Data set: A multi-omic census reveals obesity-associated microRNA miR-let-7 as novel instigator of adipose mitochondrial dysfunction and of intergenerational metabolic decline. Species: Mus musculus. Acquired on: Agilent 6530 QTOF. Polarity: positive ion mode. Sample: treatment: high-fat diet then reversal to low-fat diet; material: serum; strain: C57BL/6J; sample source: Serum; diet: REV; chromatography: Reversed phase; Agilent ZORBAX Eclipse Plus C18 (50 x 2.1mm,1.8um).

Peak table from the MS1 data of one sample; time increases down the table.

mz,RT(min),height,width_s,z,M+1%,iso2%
261.010,1.17,1.3e3,5,-,-,-
126.021,1.17,1.2e3,4,-,-,-
172.959,1.17,1.2e3,6,-,-,-
288.993,1.17,1.1e3,3,-,-,-
260.934,1.17,9.7e2,2,-,-,-
476.923,1.17,9.2e2,3,-,-,-
586.012,1.17,9.0e2,2,-,-,-
310.981,1.17,8.2e2,3,-,-,-
318.889,1.17,7.4e2,3,-,-,-
527.976,1.17,7.1e2,4,-,-,-
182.986,1.17,7.0e2,4,-,-,-
522.964,1.17,6.9e2,4,-,-,-
101.061,1.17,2.7e3,2,-,-,-
408.026,1.17,2.4e3,4,-,-,-
161.240,1.17,1.9e3,2,-,-,-
152.057,1.17,1.1e3,5,-,-,-
190.946,1.17,9.8e2,2,-,-,-
588.088,1.17,8.8e2,5,-,-,-
200.051,1.17,7.4e2,4,-,-,-
277.211,1.17,6.9e2,4,-,-,-
182.117,1.18,1.0e3,2,-,-,-
342.907,1.18,1.0e3,4,-,-,-
158.913,1.18,7.8e2,6,-,-,-
427.099,1.18,7.2e2,4,-,-,-
189.124,1.19,3.5e3,3,1,14,-
186.081,1.20,1.6e3,5,-,-,-
318.054,1.20,1.0e3,2,-,-,-
211.104,1.20,2.1e3,3,-,-,-
400.073,1.20,1.1e3,3,-,-,-
263.072,1.20,9.3e2,3,-,-,-
124.038,1.20,7.0e2,4,-,-,-
187.051,1.21,1.2e3,4,-,-,-
277.967,1.21,1.0e3,2,-,-,-
55.055,1.21,2.2e3,3,-,-,-
251.159,1.21,2.0e3,4,-,-,-
170.042,1.21,1.8e3,6,-,-,-
163.058,1.21,8.8e2,6,-,-,-
174.110,1.21,7.1e2,3,-,-,-
268.066,1.21,7.0e2,2,-,-,-
245.076,1.22,1.6e3,6,-,-,-
